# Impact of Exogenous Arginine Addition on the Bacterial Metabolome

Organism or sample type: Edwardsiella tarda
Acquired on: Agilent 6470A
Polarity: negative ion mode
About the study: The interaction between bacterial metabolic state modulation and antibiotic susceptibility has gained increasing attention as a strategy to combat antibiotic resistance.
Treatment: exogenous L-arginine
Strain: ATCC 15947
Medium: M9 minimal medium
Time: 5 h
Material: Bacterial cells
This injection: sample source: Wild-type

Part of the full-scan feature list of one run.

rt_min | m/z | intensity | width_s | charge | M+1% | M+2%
9.69 | 152.995 | 1.4e6 | 8 | - | - | -
9.69 | 571.497 | 1.3e6 | 23 | - | - | -
9.70 | 575.310 | 2.9e6 | 7 | 1 | 23 | 6
9.70 | 576.292 | 7.5e5 | 10 | 1 | 31 | -
9.70 | 449.311 | 6.5e5 | 5 | 1 | 26 | -
9.70 | 573.494 | 4.5e5 | 22 | 1 | 44 | -
9.70 | 482.288 | 4.5e5 | 7 | - | - | -
9.70 | 421.391 | 4.1e5 | 7 | - | - | -
9.73 | 375.275 | 2.9e6 | 4 | 1 | 23 | -
9.73 | 608.321 | 7.1e5 | 9 | 1 | 44 | -
9.73 | 654.362 | 4.9e5 | 7 | - | - | -
9.74 | 535.520 | 5.0e5 | 21 | - | - | -
9.74 | 112.980 | 4.3e5 | 10 | - | - | -
9.77 | 321.204 | 8.6e5 | 5 | 1 | 21 | -
9.77 | 520.265 | 6.6e5 | 7 | 1 | 27 | -
9.78 | 667.472 | 2.1e6 | 21 | 1 | 48 | 15
9.78 | 447.251 | 9.0e5 | 7 | 1 | 30 | -
9.78 | 579.306 | 5.8e5 | 8 | 1 | 30 | -
9.80 | 255.232 | 6.1e5 | 9 | - | - | -
9.81 | 551.260 | 7.1e5 | 7 | 1 | 31 | -
9.82 | 226.965 | 1.9e6 | 45 | - | - | -
9.82 | 115.943 | 6.2e5 | 14 | - | - | -
9.83 | 112.963 | 8.6e5 | 5 | - | - | -
9.83 | 113.007 | 7.5e5 | 7 | - | - | -
9.83 | 130.948 | 6.3e5 | 24 | - | - | -
9.84 | 115.897 | 6.4e5 | 17 | - | - | -
9.84 | 130.916 | 5.8e5 | 13 | - | - | -
9.84 | 112.980 | 5.0e5 | 12 | - | - | -
9.84 | 130.937 | 3.8e5 | 16 | - | - | -
9.86 | 409.236 | 3.5e6 | 8 | 1 | 21 | -
9.86 | 619.300 | 3.3e6 | 12 | 1 | 34 | 8
9.86 | 112.962 | 8.2e5 | 4 | - | - | -
9.86 | 591.305 | 4.2e5 | 7 | - | - | -
9.86 | 327.232 | 3.9e5 | 4 | - | - | -
9.87 | 115.924 | 8.6e5 | 15 | - | - | -
9.88 | 130.970 | 6.0e5 | 8 | - | - | -
9.89 | 365.246 | 1.8e6 | 5 | 1 | 17 | 31
9.89 | 118.925 | 1.1e6 | 27 | - | - | -
9.90 | 123.077 | 1.3e6 | 4 | - | - | -
9.90 | 636.315 | 9.7e5 | 13 | 1 | 45 | -
9.90 | 492.514 | 7.5e5 | 4 | - | - | -
9.90 | 113.007 | 7.2e5 | 6 | - | - | -
9.90 | 764.260 | 4.0e5 | 4 | - | - | -
9.91 | 628.284 | 1.9e6 | 4 | 1 | 27 | -
9.91 | 604.289 | 1.5e6 | 15 | 1 | 31 | -
9.91 | 696.272 | 9.3e5 | 4 | 1 | 36 | -
9.91 | 493.332 | 6.2e5 | 2 | - | - | -
9.91 | 123.080 | 5.5e5 | 4 | - | - | -
9.91 | 592.235 | 5.3e5 | 4 | 1 | 37 | -
9.92 | 654.362 | 1.2e6 | 6 | - | - | -
9.92 | 397.241 | 3.8e5 | 5 | - | - | -
9.93 | 337.205 | 7.4e5 | 7 | - | - | -
9.94 | 506.322 | 1.2e6 | 4 | 1 | 29 | -
9.94 | 495.080 | 6.7e5 | 5 | - | - | -
9.95 | 339.199 | 1.6e6 | 12 | 1 | 24 | -
9.95 | 421.252 | 7.0e5 | 10 | - | - | -
9.95 | 655.365 | 3.9e5 | 7 | - | - | -
9.96 | 123.821 | 1.0e6 | 6 | - | - | -
9.96 | 496.297 | 6.6e5 | 7 | - | - | -
9.96 | 496.310 | 5.7e5 | 6 | - | - | -
9.98 | 123.818 | 2.1e6 | 7 | - | - | -
9.98 | 495.477 | 1.1e6 | 9 | 1 | 31 | -
9.98 | 112.980 | 5.4e5 | 5 | - | - | -
9.98 | 124.069 | 5.1e5 | 8 | - | - | -
9.99 | 631.248 | 1.9e6 | 7 | 1 | 27 | -
9.99 | 699.236 | 9.2e5 | 7 | 1 | 31 | -
9.99 | 113.006 | 8.4e5 | 16 | - | - | -
9.99 | 495.059 | 7.6e5 | 5 | - | - | -
9.99 | 767.223 | 5.1e5 | 6 | 1 | 29 | -
10.00 | 578.309 | 1.8e6 | 11 | 1 | 33 | -
10.00 | 480.309 | 1.8e6 | 4 | 1 | 28 | -
10.00 | 112.989 | 1.1e6 | 15 | - | - | -
10.00 | 548.298 | 3.8e5 | 9 | - | - | -
10.01 | 546.284 | 4.2e5 | 8 | - | - | -
10.01 | 534.318 | 4.2e5 | 4 | - | - | -
10.01 | 130.938 | 3.8e5 | 20 | - | - | -
10.02 | 478.257 | 4.1e5 | 11 | - | - | -
10.03 | 447.251 | 9.2e5 | 6 | 1 | 26 | -
10.03 | 606.304 | 4.5e5 | 11 | 1 | 53 | -
10.04 | 643.298 | 3.9e5 | 5 | - | - | -
10.05 | 608.320 | 2.0e6 | 6 | 1 | 35 | -
10.05 | 576.293 | 1.6e6 | 6 | 1 | 25 | -
10.05 | 118.925 | 9.9e5 | 3 | - | - | -
10.05 | 523.267 | 5.1e5 | 8 | - | - | -
10.05 | 638.332 | 5.1e5 | 12 | - | - | -
10.05 | 494.289 | 4.6e5 | 5 | - | - | -
10.06 | 279.232 | 1.2e6 | 4 | 1 | 20 | -
10.06 | 112.962 | 8.1e5 | 8 | - | - | -
10.06 | 347.220 | 5.2e5 | 4 | - | - | -
10.08 | 436.079 | 1.1e6 | 6 | 3 | 86 | -
10.09 | 436.299 | 7.8e5 | 7 | - | - | -
10.09 | 115.896 | 7.6e5 | 8 | - | - | -
10.09 | 109.066 | 7.1e5 | 9 | - | - | -
10.09 | 130.915 | 7.0e5 | 8 | - | - | -
10.09 | 577.275 | 6.1e5 | 5 | - | - | -
10.09 | 520.227 | 5.9e5 | 8 | - | - | -
10.09 | 463.246 | 4.9e5 | 11 | - | - | -
10.09 | 503.031 | 4.3e5 | 5 | - | - | -
10.10 | 707.202 | 2.7e6 | 12 | - | - | -
10.10 | 572.230 | 2.7e6 | 12 | 1 | 27 | -
